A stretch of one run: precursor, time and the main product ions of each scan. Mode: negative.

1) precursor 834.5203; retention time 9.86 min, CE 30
834.5195 100

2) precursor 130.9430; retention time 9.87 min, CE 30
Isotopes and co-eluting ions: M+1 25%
100.9352 100

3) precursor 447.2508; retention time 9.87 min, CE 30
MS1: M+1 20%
279.2327 100

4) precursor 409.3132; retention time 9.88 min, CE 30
304.9971 6
409.3123 100

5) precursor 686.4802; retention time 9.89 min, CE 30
256.2364 52
279.2305 100
280.2373 96
429.8515 10

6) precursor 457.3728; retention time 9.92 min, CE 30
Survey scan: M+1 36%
313.2577 12
331.2717 5
367.3016 6
385.3145 100
457.3734 32

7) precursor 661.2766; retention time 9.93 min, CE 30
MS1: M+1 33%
152.9944 31
171.0061 67
255.2325 100
279.2334 17
433.2358 30
661.2767 18

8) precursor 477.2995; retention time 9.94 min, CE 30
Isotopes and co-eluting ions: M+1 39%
309.2794 100

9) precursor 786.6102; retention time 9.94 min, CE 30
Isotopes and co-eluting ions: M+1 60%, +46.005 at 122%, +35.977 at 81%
382.3372 100

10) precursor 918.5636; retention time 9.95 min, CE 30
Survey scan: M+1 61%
100.9334 34
130.9436 100

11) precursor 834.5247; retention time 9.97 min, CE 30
788.6192 73
834.5244 100

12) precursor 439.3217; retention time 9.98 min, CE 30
145.0291 48
439.3228 100

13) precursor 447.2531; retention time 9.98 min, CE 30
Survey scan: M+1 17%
279.2336 100

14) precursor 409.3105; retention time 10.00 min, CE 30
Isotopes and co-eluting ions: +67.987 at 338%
335.2399 10
409.3106 100

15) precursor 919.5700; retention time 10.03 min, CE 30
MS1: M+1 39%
100.9326 19
130.9436 100
131.9452 28

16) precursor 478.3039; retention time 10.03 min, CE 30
310.2811 100

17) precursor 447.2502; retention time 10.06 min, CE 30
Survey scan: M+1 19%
279.2328 100

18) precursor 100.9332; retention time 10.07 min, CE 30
101.3771 100

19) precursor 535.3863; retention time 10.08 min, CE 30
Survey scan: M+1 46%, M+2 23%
309.2778 100

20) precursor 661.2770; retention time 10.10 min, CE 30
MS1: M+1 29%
152.9955 53
171.0065 38
255.2336 100
433.2388 31

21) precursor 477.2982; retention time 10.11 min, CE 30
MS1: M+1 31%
309.2799 100
332.5619 2

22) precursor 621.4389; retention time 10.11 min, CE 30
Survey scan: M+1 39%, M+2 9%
303.2587 100

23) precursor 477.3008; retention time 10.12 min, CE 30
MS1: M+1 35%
309.2793 100
309.3990 2

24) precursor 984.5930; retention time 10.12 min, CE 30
277.2201 43
278.2204 100
279.2246 54
397.1411 36

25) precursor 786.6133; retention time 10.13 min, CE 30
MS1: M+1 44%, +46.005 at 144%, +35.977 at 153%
382.3322 100
786.6204 74

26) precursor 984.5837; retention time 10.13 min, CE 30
277.2182 30
278.2229 100
381.1279 28
398.1368 75
659.3502 17
660.3720 37

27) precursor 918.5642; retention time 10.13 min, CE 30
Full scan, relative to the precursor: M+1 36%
100.9330 30
130.9435 100
445.3975 7

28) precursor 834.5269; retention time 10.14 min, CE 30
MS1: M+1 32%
788.6141 23
834.5210 100

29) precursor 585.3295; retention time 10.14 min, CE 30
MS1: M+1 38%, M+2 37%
159.0839 100

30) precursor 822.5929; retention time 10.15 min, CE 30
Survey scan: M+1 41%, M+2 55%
786.6081 100

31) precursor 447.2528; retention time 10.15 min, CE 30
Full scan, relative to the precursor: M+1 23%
279.2331 100

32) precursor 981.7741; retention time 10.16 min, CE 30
277.2173 100
277.2933 6
287.0777 5
305.0912 5
379.1254 51
397.1366 75
415.1468 9
657.3511 49
675.3600 28
935.5771 14

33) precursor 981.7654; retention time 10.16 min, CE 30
161.0440 4
235.0812 4
277.2172 100
305.0887 6
379.1247 42
397.1357 60
415.1458 12
657.3516 53
675.3596 32
935.5786 9

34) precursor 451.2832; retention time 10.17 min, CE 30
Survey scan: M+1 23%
283.2646 100

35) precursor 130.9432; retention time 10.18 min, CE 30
100.9331 100

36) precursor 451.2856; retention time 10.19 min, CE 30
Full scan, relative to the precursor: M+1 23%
283.2637 100

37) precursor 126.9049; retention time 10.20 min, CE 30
108.8193 100
126.9062 91

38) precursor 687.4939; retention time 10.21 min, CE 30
137.2904 17
279.2397 45
281.2410 100
411.8891 23

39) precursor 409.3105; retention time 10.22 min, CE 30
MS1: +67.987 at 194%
335.2346 17
409.3107 100

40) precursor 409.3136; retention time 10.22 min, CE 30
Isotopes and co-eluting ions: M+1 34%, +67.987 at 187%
409.3126 100

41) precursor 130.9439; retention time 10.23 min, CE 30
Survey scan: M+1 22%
100.9337 100

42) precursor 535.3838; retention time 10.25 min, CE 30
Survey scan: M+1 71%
489.3776 100

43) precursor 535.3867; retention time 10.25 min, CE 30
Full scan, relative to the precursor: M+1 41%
489.3841 100

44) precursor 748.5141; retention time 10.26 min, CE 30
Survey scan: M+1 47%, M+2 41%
712.5400 100
748.5144 21

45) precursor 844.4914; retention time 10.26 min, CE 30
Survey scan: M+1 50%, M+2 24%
100.9324 61
130.9432 100

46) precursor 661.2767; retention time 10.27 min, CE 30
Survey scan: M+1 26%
152.9948 34
171.0065 33
255.2345 100
279.2318 5
433.2374 18

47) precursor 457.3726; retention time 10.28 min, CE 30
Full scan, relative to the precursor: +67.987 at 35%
385.3144 100
457.3740 35

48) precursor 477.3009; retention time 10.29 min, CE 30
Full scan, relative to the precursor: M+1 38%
309.2808 100
336.4814 4

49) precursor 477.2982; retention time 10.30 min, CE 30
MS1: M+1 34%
309.2802 100

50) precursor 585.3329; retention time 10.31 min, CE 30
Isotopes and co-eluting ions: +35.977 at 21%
159.0838 100

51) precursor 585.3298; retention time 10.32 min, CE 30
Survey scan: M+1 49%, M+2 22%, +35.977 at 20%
159.0848 100
159.2741 8
175.4061 6

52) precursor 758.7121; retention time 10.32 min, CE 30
101.0237 4
113.0241 4
119.0339 6
179.0555 6
271.2275 3
296.2623 2
532.4734 33
550.4848 15
712.5384 100
712.6824 4

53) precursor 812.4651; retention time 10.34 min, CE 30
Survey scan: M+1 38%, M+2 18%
776.4473 74
812.4643 100

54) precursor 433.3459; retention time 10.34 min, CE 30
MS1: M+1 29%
265.1551 46
433.3453 100

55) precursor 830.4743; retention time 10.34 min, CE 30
116.9287 100

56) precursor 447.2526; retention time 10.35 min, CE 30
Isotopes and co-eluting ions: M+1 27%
279.2338 100

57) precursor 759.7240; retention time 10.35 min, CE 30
113.0235 3
119.0345 4
161.0455 2
179.0558 6
532.4758 5
533.4780 32
551.4882 16
712.5363 3
713.5414 100
713.6896 3

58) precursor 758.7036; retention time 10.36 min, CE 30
101.0239 5
113.0238 4
119.0340 7
179.0560 6
271.2276 4
532.4748 36
550.4841 16
712.5388 100
712.6824 4
712.7083 4

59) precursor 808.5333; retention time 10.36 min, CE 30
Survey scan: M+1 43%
712.5420 100

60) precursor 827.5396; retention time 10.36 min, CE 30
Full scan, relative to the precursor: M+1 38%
112.9849 100

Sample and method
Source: Ipomoea batatas
Instrument: Shimadzu LCMS-9030
Material: leaves
Strain: Blesbok
Method: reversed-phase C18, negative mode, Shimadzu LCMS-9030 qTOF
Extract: 80% methanol
Sample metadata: number: 1
Project: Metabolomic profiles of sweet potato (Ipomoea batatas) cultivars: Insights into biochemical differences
